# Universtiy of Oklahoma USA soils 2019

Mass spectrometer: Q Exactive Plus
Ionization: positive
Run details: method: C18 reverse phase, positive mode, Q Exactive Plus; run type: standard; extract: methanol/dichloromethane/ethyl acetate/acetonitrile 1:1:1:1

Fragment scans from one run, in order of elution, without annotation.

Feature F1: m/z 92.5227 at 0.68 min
56.9654 3
58.9614 1
59.9617 4
60.9583 100
72.0096 2
79.0096 1
81.0147 15
90.0199 10

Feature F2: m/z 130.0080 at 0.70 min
60.9871 4
74.0242 4
78.9975 19
84.0448 17
88.9530 21
97.0079 100
102.0133 3
106.9634 5
120.0236 25
130.0078 4

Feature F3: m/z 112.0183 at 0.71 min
56.9655 18
61.0402 7
68.0081 11
70.9423 17
77.0133 33
84.0813 7
86.0184 8
88.9529 8
89.0023 100
98.0076 60

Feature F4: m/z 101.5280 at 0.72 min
56.9655 100
61.0078 1
70.0131 19
79.0183 59
88.0235 19
97.0079 2

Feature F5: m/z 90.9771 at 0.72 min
56.9655 100
70.0133 4
79.0184 14
88.0235 8

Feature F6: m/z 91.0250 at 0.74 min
56.9655 100
70.0132 3
79.0183 15
88.0235 7

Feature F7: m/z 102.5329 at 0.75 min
56.9655 100
70.0131 11
79.0183 41
88.0235 21

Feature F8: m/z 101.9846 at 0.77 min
56.9655 100
61.0078 2
70.0131 15
79.0183 57
88.0235 26
97.0079 2
97.0287 1

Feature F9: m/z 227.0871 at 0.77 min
84.9603 3
90.9770 17
158.9636 2
185.9275 3
185.9695 3
194.9261 3
203.9315 13
208.9436 3
212.9367 3
227.0869 100

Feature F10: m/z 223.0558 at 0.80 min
108.0683 8
158.9697 6
174.9847 4
176.9804 100
181.9857 8
185.0820 10
186.0898 19
194.9910 14
199.9963 70
223.0555 39

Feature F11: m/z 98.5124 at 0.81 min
56.9655 100
70.0657 2
71.0497 1
72.9376 3
77.9992 4
81.0703 1
87.0044 33
90.9480 2
96.0096 3

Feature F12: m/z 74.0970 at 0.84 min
56.0502 26
57.0342 10
57.0705 2
71.0297 2
74.0969 100

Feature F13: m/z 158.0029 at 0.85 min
56.9655 2
60.9870 2
78.9975 21
84.9601 2
97.0079 64
106.9921 55
125.0025 100
130.0080 3
148.0182 4
158.0034 3

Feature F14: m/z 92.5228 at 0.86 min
56.9655 3
58.9615 1
59.9616 5
60.9583 100
72.0095 2
78.9683 1
81.0148 14
90.0199 9

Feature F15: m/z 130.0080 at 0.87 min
60.9871 4
74.0242 5
78.9975 20
84.0448 17
84.0811 3
88.9529 21
97.0079 100
106.9634 4
120.0236 26
130.0077 4

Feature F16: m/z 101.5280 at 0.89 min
56.9655 100
61.0078 1
70.0131 18
79.0183 58
88.0235 18
97.0079 2

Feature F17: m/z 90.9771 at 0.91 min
56.9655 100
70.0131 4
79.0184 13
88.0236 9

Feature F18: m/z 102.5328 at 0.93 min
56.9655 100
70.0132 10
79.0184 40
88.0235 18

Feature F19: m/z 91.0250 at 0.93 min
56.9655 100
70.0131 4
77.0133 2
79.0184 16
88.0234 7

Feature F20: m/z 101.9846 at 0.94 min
56.9655 100
61.0078 1
70.0131 13
79.0183 55
88.0235 25
97.0077 1
97.0286 1

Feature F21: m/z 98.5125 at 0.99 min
56.9655 100
70.0654 1
71.0496 1
72.9376 4
77.9991 4
87.0044 31
90.9480 3
96.0096 3

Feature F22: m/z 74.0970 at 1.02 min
56.0502 27
57.0342 9
57.0706 3
71.0296 2
74.0969 100

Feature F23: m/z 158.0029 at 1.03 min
56.9655 2
60.9870 2
78.9975 23
84.9600 3
97.0079 66
106.9921 60
125.0025 100
130.0079 3
148.0182 3
158.0028 2

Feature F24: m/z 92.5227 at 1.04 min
56.9654 3
58.9615 1
59.9615 3
60.9583 100
72.0095 4
81.0147 15
90.0201 8

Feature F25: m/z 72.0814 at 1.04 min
53.0393 1
55.0185 5
55.0549 36
56.0501 2
57.0580 10
70.0656 1
72.0813 100

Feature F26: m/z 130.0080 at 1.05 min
60.9871 4
74.0241 4
78.9975 20
84.0448 17
84.0812 3
88.9529 21
97.0079 100
106.9634 5
120.0236 25
130.0078 5

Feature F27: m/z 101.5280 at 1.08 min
56.9655 100
60.9583 1
61.0078 1
70.0131 19
79.0183 61
88.0235 19
97.0079 2

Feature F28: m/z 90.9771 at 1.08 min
56.9655 100
70.0131 4
79.0184 18
88.0236 8

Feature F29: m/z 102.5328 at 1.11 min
56.9655 100
70.0130 11
79.0183 44
88.0235 20

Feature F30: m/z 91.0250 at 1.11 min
56.9655 100
60.0451 1
70.0131 5
79.0184 15
88.0235 8

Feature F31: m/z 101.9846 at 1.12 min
56.9655 100
61.0079 1
70.0131 14
79.0183 53
88.0235 25
97.0080 1
97.0284 1

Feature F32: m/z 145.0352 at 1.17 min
56.9654 2
60.9872 4
78.9975 6
84.9601 11
97.0079 11
102.9704 1
104.0087 3
116.9974 3
122.0193 100
145.0350 3

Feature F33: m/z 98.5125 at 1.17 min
56.9655 100
70.0658 1
72.9377 3
77.9993 4
87.0044 29
90.9481 2
96.0097 3

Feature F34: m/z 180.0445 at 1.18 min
56.9655 16
84.9600 2
97.9918 4
116.0021 2
156.9742 14
174.9848 100

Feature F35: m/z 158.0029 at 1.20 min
56.9655 2
78.9975 22
84.9601 3
97.0079 66
106.9921 59
120.0237 2
125.0025 100
130.0078 3
148.0183 3
158.0028 2

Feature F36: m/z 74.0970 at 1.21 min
56.0502 28
57.0342 10
57.0706 3
71.0296 2
74.0969 100

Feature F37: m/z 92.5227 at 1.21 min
56.9655 4
59.9617 4
60.9583 100
72.0095 4
81.0147 19
90.0198 7

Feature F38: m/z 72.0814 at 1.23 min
53.0393 3
55.0186 4
55.0550 37
56.0503 2
57.0580 10
60.9581 1
70.0660 1
70.3513 2
70.3553 1
72.0813 100

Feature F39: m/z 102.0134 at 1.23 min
56.9655 100
70.0131 14
79.0184 55
88.0235 26
97.0077 1
97.0287 1

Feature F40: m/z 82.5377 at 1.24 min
55.0549 2
56.0501 2
56.9655 24
58.9615 3
62.0244 7
71.0296 100
80.0349 18

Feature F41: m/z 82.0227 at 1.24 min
56.9655 100
71.0296 13
79.0184 5
80.0349 2

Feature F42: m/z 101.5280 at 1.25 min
56.9655 100
61.0078 1
70.0131 19
79.0183 58
88.0235 18
97.0079 2

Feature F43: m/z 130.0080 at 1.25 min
60.9871 4
74.0242 5
78.9975 19
84.0448 17
84.0812 3
88.9530 23
97.0079 100
106.9634 5
120.0236 26
130.0079 4

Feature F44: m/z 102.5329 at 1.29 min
56.9655 100
70.0131 11
79.0184 43
88.0236 22

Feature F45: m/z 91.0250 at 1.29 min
56.9655 100
70.0131 2
79.0184 16
88.0235 7

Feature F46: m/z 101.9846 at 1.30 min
56.9655 100
70.0131 15
79.0184 53
88.0236 23
97.0079 1

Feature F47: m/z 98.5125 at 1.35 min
56.9655 100
70.0657 1
71.0497 1
72.9376 3
77.9992 3
87.0044 26
90.9480 2
96.0097 3

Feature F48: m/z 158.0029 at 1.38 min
56.9655 2
60.9869 2
78.9975 24
84.9600 3
97.0079 69
106.9921 62
125.0025 100
130.0079 3
148.0184 3
158.0028 3

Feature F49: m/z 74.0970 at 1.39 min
56.0502 27
57.0342 10
57.0705 3
71.0297 2
74.0969 100

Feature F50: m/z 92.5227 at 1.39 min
56.9655 4
59.9616 3
60.9583 100
72.0094 5
81.0148 16
90.0199 7

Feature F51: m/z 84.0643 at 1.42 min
55.0549 4
56.0502 100
60.9584 15
67.0548 2
72.0285 21
81.0336 4

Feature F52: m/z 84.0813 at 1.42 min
56.0502 64
60.9584 8
67.0549 2
72.0284 12
81.0337 3
84.0812 100

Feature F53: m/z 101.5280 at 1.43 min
56.9655 100
61.0078 2
70.0131 20
79.0183 61
88.0235 18
97.0079 2

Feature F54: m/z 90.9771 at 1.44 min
56.9655 100
70.0132 5
79.0184 14
88.0235 8

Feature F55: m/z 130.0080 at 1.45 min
60.9871 4
74.0242 5
78.9975 20
84.0448 18
88.9530 24
97.0079 100
102.0133 3
106.9633 6
120.0236 26
130.0078 4

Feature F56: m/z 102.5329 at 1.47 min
56.9655 100
68.0123 2
70.0131 12
79.0184 47
88.0235 21
97.0289 2

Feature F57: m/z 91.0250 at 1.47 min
56.9655 100
70.0131 4
77.0133 2
79.0183 12
88.0236 8

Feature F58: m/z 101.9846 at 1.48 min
56.9655 100
61.0080 1
70.0131 14
78.9974 1
79.0184 55
88.0235 25
97.0078 1

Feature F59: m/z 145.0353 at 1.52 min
56.9656 2
60.9871 4
78.9976 6
84.9601 11
97.0079 10
98.9868 2
104.0087 4
116.9972 2
122.0193 100
145.0350 3

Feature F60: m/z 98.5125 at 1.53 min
56.9655 100
70.0657 1
72.9376 3
77.9993 3
87.0044 24
90.9480 3
96.0096 2

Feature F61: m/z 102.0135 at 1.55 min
56.9655 100
61.0079 1
70.0131 13
79.0184 51
88.0235 23
97.0080 1
97.0288 1

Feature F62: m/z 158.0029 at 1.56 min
56.9655 2
60.9870 2
78.9975 22
84.9600 2
97.0079 69
106.9921 59
125.0025 100
130.0079 4
148.0183 3
158.0033 3

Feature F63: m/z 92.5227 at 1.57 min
56.9655 3
59.9617 4
60.9583 100
72.0098 3
78.9687 1
81.0148 18
90.0199 7

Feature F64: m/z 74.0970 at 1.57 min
56.0502 26
57.0342 9
57.0705 2
71.0297 2
71.5303 2
74.0969 100

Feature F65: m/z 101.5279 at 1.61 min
56.9655 100
61.0078 1
70.0131 19
79.0183 59
88.0235 18
97.0079 2

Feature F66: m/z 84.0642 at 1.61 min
55.0550 2
56.0502 100
60.9583 16
67.0549 3
72.0284 15

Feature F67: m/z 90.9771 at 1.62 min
56.9655 100
70.0132 4
79.0183 16
88.0235 6

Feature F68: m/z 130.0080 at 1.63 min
60.9871 4
74.0241 5
78.9975 19
84.0448 18
84.0812 3
88.9530 25
97.0079 100
106.9633 5
120.0236 26
130.0077 5

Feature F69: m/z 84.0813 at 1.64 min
56.0502 65
60.9584 11
67.0548 3
72.0284 18
81.0336 3
84.0812 100

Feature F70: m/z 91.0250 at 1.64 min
56.9655 100
70.0131 3
79.0183 16
88.0235 9

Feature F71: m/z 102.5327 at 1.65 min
56.9655 100
70.0131 10
79.0183 45
88.0235 20

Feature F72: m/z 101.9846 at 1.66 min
56.9655 100
70.0131 14
79.0183 54
88.0235 26
97.0078 1
97.0288 1

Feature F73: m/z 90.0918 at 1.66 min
56.9655 100
70.0129 4
72.0813 5
79.0184 18
88.0235 9
90.0918 2

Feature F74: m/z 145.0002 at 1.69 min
56.9655 2
60.9871 3
78.9975 6
84.9601 11
97.0079 11
102.9707 2
104.0087 3
116.9972 2
122.0193 100
135.0074 2

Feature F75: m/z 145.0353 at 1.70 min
60.9872 4
78.9976 7
84.9601 11
97.0079 10
98.9870 2
104.0089 4
116.9974 2
122.0193 100
135.0077 2
145.0349 2

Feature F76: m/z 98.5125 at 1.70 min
56.9655 100
70.0656 1
72.9376 2
77.9992 3
87.0044 24
90.9481 2
96.0097 3

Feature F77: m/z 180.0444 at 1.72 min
56.9655 17
84.9601 3
97.9916 5
116.0021 3
152.1069 5
156.9742 13
162.0913 2
174.9848 100

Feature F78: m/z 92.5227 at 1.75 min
56.9654 4
59.9617 5
60.9583 100
72.0094 3
78.9687 1
81.0147 14
90.0200 5

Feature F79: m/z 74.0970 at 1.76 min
56.0502 26
57.0342 9
57.0705 3
71.0296 3
74.0969 100

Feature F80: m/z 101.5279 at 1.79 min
56.9655 100
61.0078 1
70.0131 19
79.0183 60
88.0235 18
97.0079 1

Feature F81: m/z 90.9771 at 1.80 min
56.9655 100
70.0130 5
79.0184 15
88.0235 7

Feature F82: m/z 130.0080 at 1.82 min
60.9583 3
60.9871 4
74.0241 5
78.9975 19
84.0448 17
88.9529 24
97.0079 100
106.9633 6
120.0236 24
130.0078 4

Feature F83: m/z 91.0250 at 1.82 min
56.9655 100
70.0132 4
79.0184 14
88.0235 8

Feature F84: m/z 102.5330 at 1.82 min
56.9655 100
70.0132 11
79.0184 44
84.9600 2
88.0235 25

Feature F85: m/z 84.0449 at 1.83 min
56.0502 21
60.9583 6
72.0284 7
81.0337 1
84.0448 100

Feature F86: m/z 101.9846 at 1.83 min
56.9655 100
61.0080 1
70.0131 13
79.0184 54
88.0235 25
97.0079 1
97.0287 1

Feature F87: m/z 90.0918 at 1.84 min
56.9655 100
70.0131 4
72.0814 4
79.0184 20
88.0235 8
90.0918 2

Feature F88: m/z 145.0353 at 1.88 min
56.9654 2
60.9871 3
78.9975 7
84.9601 11
97.0079 10
104.0089 3
116.9972 2
122.0193 100
135.0080 2
145.0352 3

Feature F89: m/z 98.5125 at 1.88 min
56.9655 100
70.0658 1
71.0496 1
72.9376 3
77.9992 3
87.0044 24
90.9481 2
96.0096 3

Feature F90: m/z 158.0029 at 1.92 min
56.9654 3
60.9870 2
78.9975 22
84.9601 3
97.0079 67
106.9921 58
125.0025 100
130.0079 3
148.0184 4
158.0026 3

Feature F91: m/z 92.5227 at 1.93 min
56.9655 3
59.9617 4
60.9583 100
72.0095 4
81.0148 16
90.0199 6

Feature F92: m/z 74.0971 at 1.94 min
56.0502 26
57.0342 9
57.0706 2
71.0296 2
74.0969 100

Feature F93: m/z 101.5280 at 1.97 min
56.9655 100
61.0078 1
70.0131 20
79.0183 59
88.0235 18
97.0079 2

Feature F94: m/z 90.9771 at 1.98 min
56.9655 100
70.0131 4
79.0184 15
88.0236 7

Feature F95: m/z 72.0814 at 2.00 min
53.0393 1
55.0185 4
55.0549 34
56.0502 2
57.0580 10
60.9583 1
70.0656 1
72.0813 100

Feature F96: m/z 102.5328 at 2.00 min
56.9655 100
70.0131 12
79.0184 47
88.0235 23

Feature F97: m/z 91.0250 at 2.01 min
56.9655 100
70.0130 4
79.0184 15
88.0235 8

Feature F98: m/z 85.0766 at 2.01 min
56.9655 100
57.0342 3
57.0535 3
64.9554 2
67.0548 7
68.0248 14
68.0501 3
71.9524 49
73.0409 2
85.0765 12

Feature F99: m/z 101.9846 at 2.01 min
56.9655 100
61.0080 1
70.0131 14
79.0184 57
88.0235 26
97.0079 1

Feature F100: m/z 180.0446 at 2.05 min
56.9655 23
84.9600 2
97.9916 6
116.0019 4
156.9742 13
174.9848 100

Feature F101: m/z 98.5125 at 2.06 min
56.9655 100
70.0656 1
71.0498 1
72.9376 2
77.9992 3
87.0044 21
90.9480 2
96.0095 2

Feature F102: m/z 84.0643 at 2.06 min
56.0502 100
60.9583 17
67.0549 5
72.0283 21
81.0334 3

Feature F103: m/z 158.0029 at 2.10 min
56.9655 3
60.9870 2
78.9975 22
84.9601 3
97.0079 64
106.9921 58
125.0025 100
130.0077 3
148.0184 3
158.0028 3

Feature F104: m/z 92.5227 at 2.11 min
56.9655 2
58.9614 1
59.9615 5
60.9583 100
72.0094 3
81.0148 17
84.9600 1
90.0197 8

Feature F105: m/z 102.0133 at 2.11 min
56.9655 100
61.0080 1
70.0131 13
79.0183 53
88.0235 25
97.0080 1
97.0287 1

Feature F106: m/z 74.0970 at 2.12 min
56.0502 27
57.0342 9
57.0706 2
71.0297 2
74.0969 100

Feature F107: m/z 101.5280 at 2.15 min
56.9654 100
61.0078 1
70.0131 20
79.0183 60
88.0235 18
97.0078 1

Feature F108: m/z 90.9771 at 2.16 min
56.9655 100
70.0132 4
79.0184 14
88.0235 6

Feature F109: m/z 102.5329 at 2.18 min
56.9655 100
70.0131 11
79.0184 44
88.0235 20

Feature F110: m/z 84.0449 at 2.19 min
56.0502 23
60.9583 5
67.0547 1
72.0284 6
84.0448 100

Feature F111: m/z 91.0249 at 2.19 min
56.9655 100
70.0131 3
79.0184 18
88.0237 7

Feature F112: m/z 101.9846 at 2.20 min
56.9655 100
61.0080 1
70.0131 14
79.0184 56
88.0235 26
97.0286 1

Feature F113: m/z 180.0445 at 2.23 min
56.9655 32
84.9601 2
97.9916 8
116.0020 6
156.9742 15
174.9848 100

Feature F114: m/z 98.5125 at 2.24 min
56.9655 100
70.0657 1
72.9376 2
77.9992 2
87.0044 15
90.9479 2
96.0097 2

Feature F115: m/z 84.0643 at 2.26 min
56.0502 100
60.9584 11
69.0578 5
72.0284 12

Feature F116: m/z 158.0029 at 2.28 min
56.9655 3
78.9975 22
84.9603 2
97.0079 66
106.9921 59
120.0237 2
125.0025 100
130.0081 3
148.0184 4
158.0027 3

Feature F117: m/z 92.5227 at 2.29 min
56.9655 2
58.9616 1
59.9617 2
60.9583 100
72.0096 2
81.0147 15
90.0199 9

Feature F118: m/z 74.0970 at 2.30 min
56.0502 24
57.0342 8
57.0705 3
71.0297 1
74.0970 100
